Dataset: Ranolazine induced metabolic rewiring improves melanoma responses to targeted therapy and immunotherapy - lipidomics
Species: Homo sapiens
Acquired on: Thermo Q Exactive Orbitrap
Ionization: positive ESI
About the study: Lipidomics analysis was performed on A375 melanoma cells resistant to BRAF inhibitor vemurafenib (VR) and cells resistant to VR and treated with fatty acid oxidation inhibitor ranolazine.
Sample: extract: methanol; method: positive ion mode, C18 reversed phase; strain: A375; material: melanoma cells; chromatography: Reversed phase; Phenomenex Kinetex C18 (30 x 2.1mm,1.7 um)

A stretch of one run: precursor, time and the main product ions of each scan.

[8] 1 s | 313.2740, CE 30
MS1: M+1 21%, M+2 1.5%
57.0708 (84), 71.0865 (78), 81.0706 (71), 85.1020 (47), 91.0548 (48), 92.1009 (50), 97.1024 (49), 225.1318 (43), 282.3322 (42), 313.2734 (100)

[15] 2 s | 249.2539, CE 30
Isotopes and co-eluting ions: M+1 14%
64.0561 (11), 118.1231 (29), 132.1386 (100), 152.0920 (10)

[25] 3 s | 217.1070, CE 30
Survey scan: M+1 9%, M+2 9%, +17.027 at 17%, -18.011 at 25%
111.0446 (34), 134.0530 (9), 149.0868 (9), 155.0706 (49), 157.8639 (9), 169.1363 (11), 173.0811 (44), 217.1051 (100)

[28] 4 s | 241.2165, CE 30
92.1042 (9), 98.9760 (100), 116.9863 (44), 134.9967 (22), 140.0022 (20), 158.0130 (24), 177.0442 (8), 188.0650 (8), 196.9618 (8), 241.2156 (9)

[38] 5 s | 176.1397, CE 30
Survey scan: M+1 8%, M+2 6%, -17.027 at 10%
57.4617 (55), 59.7780 (46), 79.2020 (59), 87.0884 (68), 114.2774 (58), 117.5033 (64), 118.0865 (100)

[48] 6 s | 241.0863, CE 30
98.9760 (100), 116.9863 (43), 121.1017 (8), 134.9966 (17), 140.0018 (15), 158.0122 (18)

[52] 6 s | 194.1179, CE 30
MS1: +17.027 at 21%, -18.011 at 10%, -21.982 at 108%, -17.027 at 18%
52.3427 (9), 52.3816 (9), 53.7685 (10), 55.5841 (9), 135.0441 (44), 176.1073 (15), 194.1172 (100)

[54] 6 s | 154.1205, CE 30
58.0661 (30), 76.9168 (15), 111.0658 (20), 111.0925 (18), 154.1219 (100)

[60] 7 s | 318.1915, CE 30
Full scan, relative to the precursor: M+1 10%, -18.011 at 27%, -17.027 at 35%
60.5998 (87), 66.4421 (90), 75.2524 (92), 75.5283 (77), 115.0424 (88), 143.9970 (92), 152.3111 (100), 171.3091 (93), 256.8277 (90)

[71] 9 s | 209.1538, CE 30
95.9780 (3), 114.9886 (4), 116.0375 (3), 135.0801 (24), 149.0235 (100), 150.8792 (3), 167.0553 (5), 209.1535 (6)

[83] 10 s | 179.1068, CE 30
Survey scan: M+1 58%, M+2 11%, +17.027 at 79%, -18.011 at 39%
59.0717 (21), 121.1014 (36), 137.0962 (100), 161.0961 (55), 179.1069 (75)

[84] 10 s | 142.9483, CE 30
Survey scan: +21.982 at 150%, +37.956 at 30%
60.0817 (10), 87.9020 (11), 97.0654 (13), 102.1283 (100)

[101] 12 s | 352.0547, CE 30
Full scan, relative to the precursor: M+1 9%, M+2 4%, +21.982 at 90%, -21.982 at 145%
104.9927 (18), 120.0037 (15), 189.0248 (15), 205.9863 (23), 223.0124 (100), 301.0413 (25), 307.0328 (19), 334.0441 (19), 335.0282 (42), 352.0550 (86)

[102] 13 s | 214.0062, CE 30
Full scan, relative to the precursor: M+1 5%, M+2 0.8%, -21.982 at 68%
50.9605 (1), 57.8812 (1), 99.5649 (1), 194.6723 (1), 195.9963 (2), 214.0064 (100)

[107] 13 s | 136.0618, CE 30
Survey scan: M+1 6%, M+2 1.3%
119.0356 (2), 136.0619 (100)

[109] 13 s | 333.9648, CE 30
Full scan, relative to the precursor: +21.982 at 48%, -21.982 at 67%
65.9967 (6), 80.1044 (6), 98.9093 (7), 134.0195 (8), 160.0350 (16), 164.9303 (58), 184.8573 (8), 214.0063 (100), 293.0994 (88), 315.9562 (10)

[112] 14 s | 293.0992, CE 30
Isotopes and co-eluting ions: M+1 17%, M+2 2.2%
61.8900 (1), 70.9514 (1), 92.1045 (2), 135.9001 (1), 161.0324 (2), 293.0999 (100)

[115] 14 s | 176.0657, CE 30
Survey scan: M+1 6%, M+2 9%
57.9558 (2), 59.0416 (2), 86.9937 (4), 92.1036 (4), 134.0189 (31), 135.0028 (9), 158.0303 (5), 176.0659 (100)

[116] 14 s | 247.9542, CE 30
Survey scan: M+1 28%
80.9483 (4), 82.9457 (100), 104.9927 (31), 105.9962 (28), 164.9309 (6), 165.8426 (3), 207.8889 (2)

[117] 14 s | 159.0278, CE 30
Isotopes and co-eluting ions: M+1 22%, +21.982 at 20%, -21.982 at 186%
57.9086 (6), 62.9825 (6), 63.0167 (6), 80.9486 (13), 98.9197 (8), 98.9848 (100), 159.0281 (37)

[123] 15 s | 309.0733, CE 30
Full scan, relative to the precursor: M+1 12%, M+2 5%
62.9828 (53), 92.1029 (59), 135.0035 (100), 191.0410 (63), 192.0635 (52)

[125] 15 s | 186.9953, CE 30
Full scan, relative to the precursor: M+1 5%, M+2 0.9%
104.9928 (100)

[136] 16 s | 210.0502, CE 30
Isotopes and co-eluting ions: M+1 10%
55.9034 (2), 57.9720 (3), 92.1017 (3), 146.0192 (18), 150.0262 (4), 160.0421 (3), 207.9704 (3), 210.0504 (100)

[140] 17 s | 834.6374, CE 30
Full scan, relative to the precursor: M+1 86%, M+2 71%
80.9487 (38), 96.9225 (76), 104.9930 (100), 120.9667 (42), 186.9954 (53), 244.9550 (76), 246.9513 (55), 260.9287 (74), 268.9974 (56), 284.9706 (43)

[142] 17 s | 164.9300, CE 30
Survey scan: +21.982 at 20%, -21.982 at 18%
62.9827 (28), 82.9457 (5), 92.1025 (1), 104.9929 (2), 164.9302 (100)

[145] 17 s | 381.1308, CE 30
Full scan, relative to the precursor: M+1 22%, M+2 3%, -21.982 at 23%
381.1310 (100)

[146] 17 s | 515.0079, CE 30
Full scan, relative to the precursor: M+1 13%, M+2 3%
104.9929 (90), 128.9539 (3), 186.9126 (3), 186.9955 (100), 268.9156 (7), 268.9986 (42)

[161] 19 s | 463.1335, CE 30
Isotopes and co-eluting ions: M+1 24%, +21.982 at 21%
381.1311 (100), 403.1117 (3)

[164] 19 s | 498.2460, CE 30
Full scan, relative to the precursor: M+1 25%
92.1021 (4), 140.0684 (5), 140.1045 (7), 381.1310 (100)

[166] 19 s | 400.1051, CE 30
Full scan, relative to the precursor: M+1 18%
56.0881 (6), 74.0660 (6), 90.9551 (6), 92.1027 (20), 164.9310 (13), 311.2580 (7), 341.9316 (9), 355.1201 (8), 382.1347 (24), 400.1080 (100)

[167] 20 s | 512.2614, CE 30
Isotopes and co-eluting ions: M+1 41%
61.9159 (2), 75.9126 (3), 80.9485 (2), 92.1023 (9), 154.1205 (7), 208.8000 (3), 244.8719 (4), 268.0168 (3), 381.1309 (100), 439.7151 (3)

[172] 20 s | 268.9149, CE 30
104.9928 (100), 186.9120 (4), 186.9955 (6)

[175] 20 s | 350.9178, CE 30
104.9928 (100), 128.9537 (3), 186.9121 (32), 186.9955 (42), 204.9227 (9), 268.9150 (9)

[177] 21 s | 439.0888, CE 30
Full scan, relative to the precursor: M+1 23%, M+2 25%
80.9485 (4), 304.8356 (3), 381.1309 (100)

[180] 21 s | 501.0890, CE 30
80.9486 (11), 92.1035 (7), 104.9928 (32), 142.9478 (5), 186.9954 (32), 220.9099 (6), 244.8702 (8), 268.9142 (5), 268.9977 (9), 381.1314 (100)

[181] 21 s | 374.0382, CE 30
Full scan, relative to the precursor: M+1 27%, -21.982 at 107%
97.4675 (7), 122.6980 (8), 210.0504 (15), 211.5955 (6), 374.0367 (100)

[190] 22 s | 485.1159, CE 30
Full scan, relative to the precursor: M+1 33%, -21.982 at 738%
90.1274 (8), 98.9195 (10), 104.9925 (12), 131.0084 (35), 143.0078 (9), 260.8459 (14), 288.8617 (8), 403.1130 (100), 430.7998 (11), 483.3834 (7)

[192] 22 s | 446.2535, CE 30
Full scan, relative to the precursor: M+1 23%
88.1128 (100)

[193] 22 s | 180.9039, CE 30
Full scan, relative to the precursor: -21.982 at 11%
62.9828 (12), 80.9486 (2), 98.9761 (12), 116.9863 (10), 123.0807 (8), 140.1048 (19), 180.9042 (100)

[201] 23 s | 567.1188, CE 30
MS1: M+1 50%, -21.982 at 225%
60.8924 (13), 92.1018 (29), 120.9866 (16), 253.8398 (16), 265.1880 (16), 280.3302 (17), 340.1105 (17), 403.1133 (100)

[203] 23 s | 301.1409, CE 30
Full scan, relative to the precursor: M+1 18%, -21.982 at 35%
89.1244 (14), 104.8925 (16), 180.9037 (100), 301.1396 (75)

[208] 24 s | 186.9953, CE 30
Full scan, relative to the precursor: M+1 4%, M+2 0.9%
104.9929 (100)

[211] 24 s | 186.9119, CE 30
104.9928 (100), 186.9120 (3)

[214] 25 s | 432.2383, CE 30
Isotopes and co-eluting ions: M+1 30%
59.0611 (4), 74.0973 (100), 91.0547 (3), 92.1023 (4), 104.9928 (6), 118.1566 (4), 186.9952 (6), 283.0201 (4), 316.9396 (3), 374.0357 (6)

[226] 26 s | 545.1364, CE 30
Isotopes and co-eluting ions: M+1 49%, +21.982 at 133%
63.9831 (50), 75.8883 (37), 86.0262 (43), 250.1295 (51), 274.9740 (48), 381.1299 (100), 522.1238 (54), 533.6025 (51)

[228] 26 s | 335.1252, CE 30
62.9233 (32), 123.0560 (100), 243.0243 (41), 254.8140 (42), 277.8148 (42)

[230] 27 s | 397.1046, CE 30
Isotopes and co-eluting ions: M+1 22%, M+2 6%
52.2614 (11), 60.8179 (10), 82.4780 (11), 90.5900 (11), 92.1023 (18), 136.8093 (13), 208.5297 (12), 309.9253 (13), 328.5213 (12), 397.1042 (100)

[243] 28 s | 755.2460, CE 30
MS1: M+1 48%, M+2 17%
92.1018 (63), 230.6486 (19), 397.1066 (100), 745.0993 (24)

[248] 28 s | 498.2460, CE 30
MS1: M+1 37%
50.9678 (12), 100.9751 (16), 107.1087 (18), 203.7715 (15), 381.1303 (100), 412.8542 (16), 422.7687 (17)

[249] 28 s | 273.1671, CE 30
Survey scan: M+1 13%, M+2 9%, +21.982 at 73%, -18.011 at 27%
59.7024 (7), 61.0492 (8), 72.5357 (8), 87.5640 (8), 115.2589 (8), 119.1022 (8), 273.1675 (100)

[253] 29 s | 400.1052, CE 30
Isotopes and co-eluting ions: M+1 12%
55.9887 (28), 59.0614 (64), 92.1033 (100), 102.9713 (33), 154.8231 (37), 252.7850 (33), 400.1070 (39)

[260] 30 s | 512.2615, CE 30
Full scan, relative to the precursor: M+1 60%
111.9612 (22), 165.1154 (21), 205.1272 (26), 381.1294 (100)

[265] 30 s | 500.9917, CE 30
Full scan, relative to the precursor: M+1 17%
104.9930 (85), 160.9549 (22), 179.9068 (22), 186.9953 (100), 202.1266 (21), 302.0434 (21), 367.3649 (19), 428.4365 (20), 436.3759 (22), 487.8913 (21)

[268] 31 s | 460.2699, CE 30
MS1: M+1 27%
59.0614 (58), 92.1012 (100), 102.1279 (100), 170.0380 (60), 335.1479 (63)

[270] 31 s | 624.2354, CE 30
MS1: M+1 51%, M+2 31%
116.1398 (85), 263.2523 (100), 384.6848 (93), 402.6927 (99)

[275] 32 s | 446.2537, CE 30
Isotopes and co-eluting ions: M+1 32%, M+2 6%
59.0614 (5), 88.1128 (100), 92.1015 (5), 108.9969 (4)

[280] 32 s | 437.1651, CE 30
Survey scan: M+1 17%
56.0839 (22), 59.0613 (100), 64.8893 (27), 92.1040 (51), 97.1142 (28), 103.9765 (23), 239.2462 (30), 261.7809 (24), 261.9224 (25), 412.0497 (31)

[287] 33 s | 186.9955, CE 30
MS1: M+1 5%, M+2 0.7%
98.9847 (3), 104.9928 (100), 145.0972 (4)

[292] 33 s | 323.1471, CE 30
62.0009 (61), 63.0564 (65), 92.1028 (96), 104.9930 (83), 127.0399 (100), 149.1587 (75)

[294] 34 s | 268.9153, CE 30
104.9928 (100), 186.9121 (5), 186.9956 (8)

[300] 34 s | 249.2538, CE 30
56.6642 (9), 80.1236 (7), 89.4784 (6), 89.7170 (7), 96.8353 (7), 105.0340 (14), 118.1230 (44), 132.1384 (100), 162.3846 (8), 222.3301 (8)

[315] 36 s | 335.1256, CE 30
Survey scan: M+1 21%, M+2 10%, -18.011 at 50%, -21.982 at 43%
92.1048 (86), 123.0560 (100), 164.9304 (77), 319.0301 (94)

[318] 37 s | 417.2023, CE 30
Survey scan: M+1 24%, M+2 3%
59.0613 (100)

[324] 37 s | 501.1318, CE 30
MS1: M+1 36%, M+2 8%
55.9427 (34), 92.1026 (100), 110.0938 (41), 242.0412 (46), 257.7437 (42), 312.3192 (43)

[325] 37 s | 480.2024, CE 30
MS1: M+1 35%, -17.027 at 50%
91.0551 (100), 182.1777 (49), 443.7851 (44)

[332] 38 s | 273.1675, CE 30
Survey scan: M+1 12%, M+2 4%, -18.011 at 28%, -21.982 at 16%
54.0135 (13), 78.0390 (15), 92.1039 (17), 162.9865 (18), 273.1668 (100)

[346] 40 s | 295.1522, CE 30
55.9219 (68), 92.1023 (100), 150.8929 (81), 228.9078 (74)

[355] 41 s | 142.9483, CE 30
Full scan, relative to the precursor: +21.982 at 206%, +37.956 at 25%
102.1283 (100), 120.0203 (12), 124.9377 (53), 142.9485 (21)

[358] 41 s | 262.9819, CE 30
90.1044 (7), 92.1028 (14), 104.9929 (23), 132.1384 (30), 142.9484 (21), 164.9302 (100), 211.1438 (8), 244.8973 (11)

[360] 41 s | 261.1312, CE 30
68.2259 (8), 78.3667 (10), 83.5673 (10), 91.4880 (9), 92.1016 (10), 261.1315 (100)

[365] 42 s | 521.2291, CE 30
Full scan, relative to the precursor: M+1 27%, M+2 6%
59.0614 (100), 83.9123 (10), 92.1025 (17), 151.0569 (9), 191.9313 (12), 215.1030 (11), 345.6674 (11), 350.3564 (12), 402.0987 (11)

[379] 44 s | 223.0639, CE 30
121.1018 (18), 149.0238 (100), 164.9305 (28)

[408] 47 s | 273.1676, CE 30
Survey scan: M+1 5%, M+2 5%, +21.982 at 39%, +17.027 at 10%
61.8716 (11), 76.8631 (12), 92.1061 (15), 104.5773 (12), 113.5729 (11), 183.2855 (12), 183.7471 (12), 246.5348 (13), 259.4833 (12), 273.1673 (100)

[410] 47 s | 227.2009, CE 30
62.9825 (93), 84.0817 (100), 92.1040 (67), 95.0861 (43), 105.9077 (45), 109.1020 (47), 113.0606 (42), 123.0809 (62), 127.1229 (52), 169.0856 (44)

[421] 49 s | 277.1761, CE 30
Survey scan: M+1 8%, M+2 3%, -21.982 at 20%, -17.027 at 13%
62.9487 (15), 65.0348 (16), 73.1053 (19), 100.0765 (41), 130.0863 (45), 174.1127 (75), 277.1756 (100)

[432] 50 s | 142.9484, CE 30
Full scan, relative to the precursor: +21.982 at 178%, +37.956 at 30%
60.0817 (15), 97.0654 (11), 102.1283 (100), 124.9378 (27), 142.9481 (20)

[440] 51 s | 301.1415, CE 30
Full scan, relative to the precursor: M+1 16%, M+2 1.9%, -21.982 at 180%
84.8749 (67), 92.1044 (86), 180.9040 (94), 301.1399 (100)

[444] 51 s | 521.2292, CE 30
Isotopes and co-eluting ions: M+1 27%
55.9414 (31), 59.0611 (100), 68.9748 (30), 156.1877 (34), 168.0610 (41), 189.9874 (31), 271.1486 (31), 273.8178 (33), 283.9130 (32)

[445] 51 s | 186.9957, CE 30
60.0817 (35), 65.8966 (9), 92.1026 (23), 98.9848 (37), 104.9929 (83), 110.9766 (12), 140.9946 (29), 145.0969 (100)

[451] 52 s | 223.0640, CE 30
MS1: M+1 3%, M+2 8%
54.0850 (11), 92.1024 (14), 102.9882 (13), 107.9588 (13), 149.0237 (100), 155.8700 (14), 174.1653 (15), 185.0803 (14), 223.0635 (13)

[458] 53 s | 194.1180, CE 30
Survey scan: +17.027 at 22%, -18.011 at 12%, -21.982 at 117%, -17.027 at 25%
58.0662 (12), 79.9315 (11), 135.0437 (25), 194.1173 (100)

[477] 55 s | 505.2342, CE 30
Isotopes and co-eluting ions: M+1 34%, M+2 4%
52.0047 (5), 59.0613 (100), 60.0191 (5), 62.8968 (6), 241.1508 (6)

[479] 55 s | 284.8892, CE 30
61.9198 (23), 83.0703 (23), 92.1037 (41), 97.8654 (25), 115.1245 (25), 151.9415 (30), 164.9302 (100), 168.0191 (34), 179.1562 (24)

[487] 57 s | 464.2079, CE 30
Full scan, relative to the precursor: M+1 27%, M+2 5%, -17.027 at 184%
50.3831 (16), 91.0549 (100), 92.1029 (29), 117.7922 (23), 120.4553 (18), 135.6018 (18), 137.4601 (22), 182.2481 (20), 269.9434 (24), 382.6115 (21)

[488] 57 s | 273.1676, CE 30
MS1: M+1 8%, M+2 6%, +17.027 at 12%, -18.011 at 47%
92.1035 (11), 143.0427 (12), 157.9075 (13), 224.1587 (13), 273.1678 (100)

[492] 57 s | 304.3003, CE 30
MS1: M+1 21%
72.9673 (30), 91.0548 (41), 208.0528 (35), 235.0062 (40), 304.2988 (100)

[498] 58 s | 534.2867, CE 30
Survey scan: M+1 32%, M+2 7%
54.9311 (14), 88.1127 (100), 106.0420 (14), 262.2128 (18), 263.1234 (18)

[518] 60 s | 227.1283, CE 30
69.0705 (47), 81.0707 (44), 84.0815 (98), 95.0859 (72), 102.0204 (47), 107.0862 (58), 121.0159 (41), 121.1012 (53), 123.0807 (100), 130.9774 (39)

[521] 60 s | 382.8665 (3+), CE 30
92.1035 (43), 164.9305 (100), 227.1827 (30), 266.8781 (51), 272.6135 (33), 284.8875 (41), 342.4500 (34), 429.7600 (29), 984.2321 (41), 1096.2633 (33)

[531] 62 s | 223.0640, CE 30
57.6873 (12), 61.6367 (13), 72.7767 (12), 75.1952 (12), 77.3148 (12), 82.6139 (15), 92.1012 (14), 98.3746 (14), 149.0233 (100), 177.8210 (15)

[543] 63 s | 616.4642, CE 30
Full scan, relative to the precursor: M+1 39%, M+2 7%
81.9654 (32), 89.0605 (76), 92.1013 (100), 92.1066 (38), 163.8692 (33), 189.8308 (36), 234.0620 (39), 360.6543 (40), 470.8515 (40), 526.2527 (40)

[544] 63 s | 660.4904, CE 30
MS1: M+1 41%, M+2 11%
89.0606 (100), 92.1037 (95), 130.0912 (93), 204.0453 (93)

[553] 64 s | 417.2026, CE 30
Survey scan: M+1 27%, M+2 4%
59.0613 (100), 110.9488 (11), 122.1630 (10), 192.1347 (11), 249.0369 (13), 409.3755 (11)

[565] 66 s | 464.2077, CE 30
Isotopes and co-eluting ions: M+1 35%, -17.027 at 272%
65.9864 (37), 79.8743 (40), 91.0548 (100), 92.1016 (40), 99.9989 (39), 230.2214 (50), 263.1530 (58), 461.5478 (48)

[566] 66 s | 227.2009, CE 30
58.9487 (39), 84.0815 (80), 92.1007 (94), 92.1057 (65), 95.0861 (74), 121.1015 (76), 123.0808 (100), 127.1236 (60), 168.2105 (55), 227.2009 (52)

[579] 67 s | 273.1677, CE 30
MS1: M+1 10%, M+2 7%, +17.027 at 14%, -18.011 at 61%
92.1052 (25), 131.1313 (21), 156.0354 (25), 210.8910 (19), 213.1393 (20), 230.1377 (20), 244.1011 (21), 273.1657 (100)

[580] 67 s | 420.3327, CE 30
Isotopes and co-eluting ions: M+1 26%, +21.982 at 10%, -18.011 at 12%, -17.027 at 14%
52.8725 (28), 53.3972 (19), 57.3838 (22), 72.8724 (25), 89.9678 (31), 171.1380 (100), 350.8363 (26)

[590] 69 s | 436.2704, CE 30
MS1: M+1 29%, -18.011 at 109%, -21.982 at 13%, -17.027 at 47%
51.0793 (23), 92.1031 (47), 116.9946 (25), 135.0808 (28), 198.9805 (28), 209.1169 (100), 239.8070 (27)

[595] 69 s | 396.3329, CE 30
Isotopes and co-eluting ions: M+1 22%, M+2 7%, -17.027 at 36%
89.0604 (100), 90.9369 (27), 92.1022 (52), 111.0034 (29), 120.1620 (32), 133.0865 (44), 193.1255 (31), 261.9291 (35)

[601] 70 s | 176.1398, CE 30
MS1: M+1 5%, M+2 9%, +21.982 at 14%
61.3219 (61), 68.3258 (72), 77.4527 (66), 94.7952 (83), 111.7785 (76), 118.0865 (100), 133.9280 (71), 134.9781 (78), 168.2527 (77)
